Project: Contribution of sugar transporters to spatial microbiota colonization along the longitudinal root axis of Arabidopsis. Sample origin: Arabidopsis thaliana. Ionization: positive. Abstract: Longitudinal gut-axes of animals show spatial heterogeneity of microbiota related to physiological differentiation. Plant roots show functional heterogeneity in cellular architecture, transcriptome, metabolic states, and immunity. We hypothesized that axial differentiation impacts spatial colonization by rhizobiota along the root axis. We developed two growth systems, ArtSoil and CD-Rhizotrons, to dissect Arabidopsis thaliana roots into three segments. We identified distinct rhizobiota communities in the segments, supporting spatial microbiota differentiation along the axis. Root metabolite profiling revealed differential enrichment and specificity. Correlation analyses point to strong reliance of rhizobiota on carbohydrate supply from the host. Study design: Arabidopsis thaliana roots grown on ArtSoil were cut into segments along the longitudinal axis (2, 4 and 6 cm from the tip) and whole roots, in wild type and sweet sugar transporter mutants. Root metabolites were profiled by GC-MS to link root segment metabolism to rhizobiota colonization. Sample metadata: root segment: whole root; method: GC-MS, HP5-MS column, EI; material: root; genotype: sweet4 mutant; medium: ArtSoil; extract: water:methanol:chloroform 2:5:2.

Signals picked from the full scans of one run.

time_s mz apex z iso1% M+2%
656 155.0 1.3e3 - - -
657 209.0 2.0e3 1 21 -
657 141.0 1.5e3 - - -
658 146.0 1.6e3 - - -
658 243.0 2.3e3 - - -
659 123.1 2.2e3 - - -
659 109.0 1.8e3 - - -
659 81.0 1.7e3 - - -
659 97.1 4.7e3 - - -
660 99.1 3.6e3 - - -
660 95.0 1.6e3 - - -
661 86.0 2.7e3 - - -
661 200.1 1.9e3 - - -
661 175.0 3.4e3 - - -
661 146.1 3.2e3 - - -
661 145.0 1.7e3 - - -
661 176.0 1.4e3 - - -
661 103.0 8.4e3 - - -
661 88.0 3.1e3 - - -
662 243.1 1.2e4 1 19 12
662 161.1 6.3e3 1 15 14
662 128.0 6.0e3 - - -
662 101.0 5.9e3 - - -
662 102.0 2.0e3 - - -
662 201.0 1.9e3 - - -
662 115.1 1.1e4 - - -
662 100.1 9.4e3 - - -
662 111.0 3.2e3 - - -
662 172.0 1.4e3 - - -
662 141.0 2.1e3 - - -
662 114.0 1.6e3 - - -
662 275.1 1.5e3 - - -
663 227.1 1.8e3 - - -
663 221.0 3.2e3 1 23 -
663 341.0 1.5e3 1 38 -
666 154.0 1.3e3 - - -
666 72.1 8.4e3 - - -
666 96.1 7.8e3 - - -
666 81.0 3.1e3 - - -
666 67.0 2.6e3 - - -
666 82.1 2.3e3 - - -
666 89.0 2.1e3 - - -
666 229.1 9.8e3 1 27 -
666 132.0 7.1e3 - - -
666 113.1 6.8e3 - - -
666 70.0 5.6e3 - - -
666 121.0 5.5e3 1 13 21
666 116.0 4.1e3 - - -
666 185.1 3.6e3 - - -
666 93.0 2.6e3 - - -
666 227.1 1.5e3 - - -
666 87.9 1.4e3 - - -
667 109.1 1.1e4 - - -
667 201.1 5.8e3 1 18 10
667 173.1 5.6e3 - - -
667 95.1 5.4e3 - - -
667 214.1 4.9e3 - - -
667 71.0 4.7e3 - - -
667 87.0 4.6e3 - - -
667 115.0 3.6e3 - - -
667 61.0 3.5e3 - - -
667 137.1 2.8e3 - - -
667 101.0 2.7e3 - - -
667 128.0 2.7e3 - - -
667 172.0 2.5e3 - - -
667 171.0 2.0e3 - - -
667 187.0 1.4e3 - - -
667 228.1 1.9e3 - - -
667 114.0 1.3e3 - - -
667 207.9 1.9e3 - - -
668 191.0 5.8e3 1 23 16
669 146.1 3.8e3 - - -
669 102.0 2.9e3 - - -
669 86.0 2.4e3 - - -
669 142.1 5.4e3 - - -
669 289.1 2.1e3 1 32 -
669 267.0 4.0e3 - - -
669 268.0 1.6e3 - - -
669 369.1 2.9e3 1 27 13
670 349.1 2.3e3 1 26 -
670 205.0 1.8e3 - - -
670 221.0 2.4e3 - - -
672 258.0 1.4e3 - - -
672 114.0 2.6e3 - - -
673 128.1 1.0e4 - - -
673 250.0 1.6e3 1 30 21
673 223.0 1.4e3 - - -
674 129.0 3.6e3 - - -
674 143.0 3.3e3 - - -
674 348.2 3.2e3 - - -
674 317.1 1.5e3 - - -
674 293.1 3.7e3 - - -
674 208.0 2.0e3 - - -
674 118.0 3.7e3 - - -
674 116.0 3.5e3 - - -
674 215.0 1.4e3 - - -
674 216.1 1.2e4 - - -
674 189.1 8.2e3 - - -
674 349.1 5.0e3 1 32 -
674 245.1 4.5e3 - - -
